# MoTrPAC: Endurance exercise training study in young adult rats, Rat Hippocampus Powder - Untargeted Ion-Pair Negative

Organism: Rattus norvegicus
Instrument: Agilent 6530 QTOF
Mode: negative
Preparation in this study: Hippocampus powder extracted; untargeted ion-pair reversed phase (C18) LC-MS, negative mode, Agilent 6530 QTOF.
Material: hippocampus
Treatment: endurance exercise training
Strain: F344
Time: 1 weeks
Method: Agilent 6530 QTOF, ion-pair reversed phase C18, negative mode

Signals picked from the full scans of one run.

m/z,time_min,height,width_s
933.543,16.84,1.2e3,28
780.559,16.84,9.6e2,16
773.584,16.88,1.0e3,19
484.277,16.89,1.5e3,12
930.568,16.89,1.0e3,53
832.566,16.89,9.3e2,22
803.629,16.89,9.3e2,10
1083.522,16.91,1.7e3,11
886.588,16.91,1.6e3,15
750.542,16.91,9.2e2,29
610.408,16.93,1.2e3,8
845.575,16.94,1.5e3,9
900.591,16.94,1.4e3,21
706.552,16.94,1.2e3,17
667.428,16.94,1.0e3,17
747.577,16.94,9.8e2,8
653.598,16.94,9.7e2,17
923.867,16.94,8.9e2,13
767.559,16.96,3.4e3,46
613.385,16.96,1.4e3,9
390.000,16.96,1.2e3,58
820.634,16.96,1.1e3,19
851.635,16.96,8.8e2,7
793.580,16.98,1.9e3,5
794.537,16.98,1.7e3,36
551.031,16.98,1.3e3,33
873.564,16.98,1.0e3,13
1018.011,16.99,2.2e3,8
852.541,16.99,1.3e3,50
1045.503,16.99,9.2e2,37
359.296,17.01,1.6e3,8
639.400,17.01,1.5e3,13
864.600,17.01,1.1e3,31
312.172,17.01,9.6e2,19
561.358,17.01,9.0e2,9
636.424,17.01,9.0e2,11
510.254,17.03,1.7e3,13
754.525,17.03,9.3e2,10
891.533,17.03,8.7e2,12
674.496,17.04,4.2e3,8
453.220,17.04,4.0e3,10
1029.876,17.04,2.8e3,12
425.276,17.04,2.7e3,11
756.502,17.04,1.9e3,7
614.251,17.04,1.9e3,10
465.177,17.04,1.9e3,9
835.532,17.04,1.3e3,9
859.507,17.04,1.2e3,9
703.594,17.04,1.1e3,16
776.554,17.04,1.1e3,11
873.776,17.04,9.1e2,4
529.273,17.06,3.1e3,10
535.222,17.06,2.9e3,11
649.527,17.06,2.5e3,8
428.251,17.06,1.9e3,15
895.774,17.06,1.8e3,6
1011.859,17.06,1.6e3,18
617.226,17.06,1.5e3,11
561.485,17.06,1.3e3,9
611.277,17.06,1.0e3,10
431.225,17.06,1.0e3,10
620.202,17.06,1.0e3,10
653.502,17.06,9.2e2,8
1067.836,17.08,1.4e3,8
507.280,17.08,1.3e3,11
753.525,17.08,1.2e3,7
1070.812,17.08,1.2e3,10
890.528,17.08,1.1e3,15
889.522,17.08,1.1e3,18
699.227,17.08,8.7e2,8
1030.878,17.09,2.2e3,16
845.585,17.09,1.6e3,8
734.508,17.09,1.5e3,6
538.197,17.09,1.3e3,11
886.575,17.11,1.8e3,13
791.521,17.11,1.8e3,7
937.482,17.11,1.4e3,13
533.253,17.11,1.3e3,13
988.837,17.11,1.0e3,6
776.588,17.11,1.0e3,8
856.561,17.11,8.9e2,5
613.559,17.13,2.3e3,12
842.586,17.13,1.3e3,27
1017.509,17.13,1.1e3,41
857.559,17.13,1.1e3,5
873.570,17.13,9.9e2,10
815.561,17.13,9.7e2,21
810.490,17.13,9.7e2,7
748.605,17.13,8.9e2,9
572.312,17.14,1.6e3,7
1116.022,17.14,1.4e3,11
947.969,17.14,1.3e3,11
825.605,17.14,1.1e3,30
850.643,17.14,1.1e3,7
958.967,17.14,1.0e3,13
1105.038,17.16,2.1e3,8
957.477,17.16,1.1e3,17
743.644,17.16,9.6e2,30
878.653,17.16,8.9e2,26
564.346,17.18,2.6e3,7
